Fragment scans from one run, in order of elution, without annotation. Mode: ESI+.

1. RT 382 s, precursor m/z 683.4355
683.4317=999 322.1994=132 325.2095=116 319.2209=115 385.2318=111 279.2389=86 195.1031=81 199.1998=81 281.0343=81 397.1096=81 349.1227=79 358.1799=79 459.9538=79 114.0176=77 343.2167=77 385.2015=77 387.2370=77 471.2782=77 287.1394=76 132.1324=74 371.1698=74 378.1810=72 431.0298=72 437.0981=72 591.0506=72 386.1060=70 387.0803=70 549.2433=70

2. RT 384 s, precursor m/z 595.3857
595.3813=999 449.0706=56 151.1243=55 262.1096=53 327.2283=51 355.2404=50 509.2686=50 243.1242=48 400.2409=47 534.6583=47 220.8090=46 279.1224=46 289.1458=46 180.1852=45 223.0713=44 537.7599=44 435.0407=43 312.2049=42 366.2133=42 383.2252=42 579.2986=41 173.0128=40 237.0523=39 431.2425=39 509.9127=39 518.8453=39 171.0238=38 235.1306=38

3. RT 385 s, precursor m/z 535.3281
535.3242=999 533.3057=831 381.2377=115 399.2505=102 375.2893=100 379.1702=79 400.2506=67 245.1136=64 401.2675=60 289.1499=53 433.0481=48 157.0469=42 307.1494=41 191.0049=35 207.2512=35 435.0377=35 376.2935=34 95.0887=34 383.2503=34 355.2680=33 382.2311=33 472.8692=31 170.0855=31 370.8706=30 466.8512=30 287.1324=29 532.2650=29 249.0842=29

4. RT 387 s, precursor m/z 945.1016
535.3260=999 485.0423=685 447.0691=659 483.0435=580 449.0644=496 536.3254=381 484.0466=246 533.3099=245 486.0430=232 448.0671=184 487.0365=156 450.0654=155 534.3127=145 399.2503=96 188.0541=71 389.1142=67 400.2582=64 488.0377=60 206.9959=60 209.0008=56 379.1744=53 241.0787=53 451.0618=49 483.1232=49 537.3254=49 452.0565=44 481.2953=41 157.0483=39

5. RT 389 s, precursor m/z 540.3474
289.1486=999 307.1586=374 290.1497=268 537.3242=133 295.1677=119 308.1585=84 187.9800=83 293.1309=79 309.1489=66 276.7959=65 136.9940=64 219.1379=60 247.1217=59 306.9796=59 381.1701=59 146.9958=56 165.0589=56 401.9205=56 431.0505=56 130.1538=55 212.0459=55 288.8815=55 57.9535=53 274.9942=53 287.1589=53 289.0304=53 143.0699=52 234.7562=52

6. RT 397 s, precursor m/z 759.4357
759.4308=999 355.2279=186 351.2443=176 633.3327=164 646.3453=140 274.1428=131 632.3342=127 647.3362=121 513.3366=112 648.3611=107 322.8175=88 537.3307=88 534.3712=82 535.3792=82 295.1678=80 376.1967=80 401.2315=77 339.1532=74 431.0444=74 483.0358=74 372.2159=72 395.0801=72 612.8889=72 357.4294=71 358.1748=71 446.2941=71 453.0465=71 286.0934=69

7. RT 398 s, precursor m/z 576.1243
576.1195=999 408.0984=902 540.1400=599 410.0934=233 220.0368=201 542.1347=185 541.1491=170 236.0386=163 271.1660=149 372.1235=144 411.0997=144 409.0997=140 409.9614=115 423.2893=102 272.1737=95 307.1782=93 333.0130=93 523.2687=90 348.1889=86 353.1801=84 109.0321=82 293.1421=82 95.0866=81 221.0547=81 209.0798=79 317.0934=79 367.1231=79 275.1458=77

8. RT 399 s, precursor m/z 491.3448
265.1480=999 283.1578=863 276.1227=485 284.1606=354 491.3424=313 266.1510=275 301.1701=162 267.1569=141 302.1698=141 376.1975=127 488.3892=127 361.2746=125 179.1739=110 433.0561=110 263.2331=103 277.2101=103 358.2810=100 219.1410=98 215.1058=96 216.0997=96 319.0852=95 296.1180=93 265.2149=91 255.1322=89 209.0484=88 217.0747=88 489.2408=88 162.0658=86

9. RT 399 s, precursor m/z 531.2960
531.2899=999 305.1232=961 379.1749=888 265.1469=536 399.2578=480 375.2910=459 401.2717=459 219.1443=298 267.0793=276 283.1562=268 491.3401=268 496.3479=268 495.3206=259 305.1901=251 477.7457=247 198.1179=242 295.1906=238 118.1190=234 528.8430=234 217.9964=230 280.1204=230 254.0779=225 307.2310=225 381.2388=221 147.1190=217 361.2821=217 375.2523=217 225.0461=213

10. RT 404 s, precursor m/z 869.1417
447.0612=999 445.0650=679 299.1161=366 411.0835=310 446.0678=283 409.0901=247 450.2433=207 448.0582=159 449.0611=155 443.2357=143 410.0929=140 301.1218=139 450.0657=92 444.2434=82 277.1349=68 323.2005=67 300.1260=64 441.2553=54 257.1195=52 494.1892=52 277.2497=51 383.2085=50 413.0886=50 125.0995=48 396.4110=48 451.2456=48 475.3862=48 323.9060=47

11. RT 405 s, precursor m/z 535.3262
535.3227=999 401.2697=215 533.2947=174 399.2498=168 379.1672=132 384.2625=113 289.1281=110 350.3087=100 307.1675=97 339.1496=97 510.0906=96 532.2937=96 99.9047=93 215.1637=86 383.2510=85 527.1451=83 169.0690=77 245.1173=77 394.2419=77 299.1422=75 451.3494=72 280.1231=71 510.5402=71 219.1347=69 157.1051=66 381.2394=66 473.2096=66 264.1652=64

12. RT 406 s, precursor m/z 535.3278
535.3224=999 401.2641=207 533.3107=199 379.1796=179 375.2851=147 399.2452=114 267.0891=92 402.2715=84 157.0479=82 126.9247=80 376.2821=78 107.9707=76 270.3374=76 152.0477=74 383.1619=74 197.0282=72 218.1578=72 220.0668=72 245.1089=69 258.9097=69 339.1507=69 63.0075=68 147.0778=66 182.0543=66 203.1795=66 282.1657=65 518.3288=65 255.0887=64

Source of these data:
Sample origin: Cyanobacteria
Acquired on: maXis
Study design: A collection of cyanobacterial samples (plate 31) analysed by LC-MS/MS on a maXis instrument for GNPS molecular networking. Runs are fractions or extracts of different cyanobacterial strains, with no designed comparison between conditions.
Method: maXis instrument
Study: Cyanobacterial collection Plate31
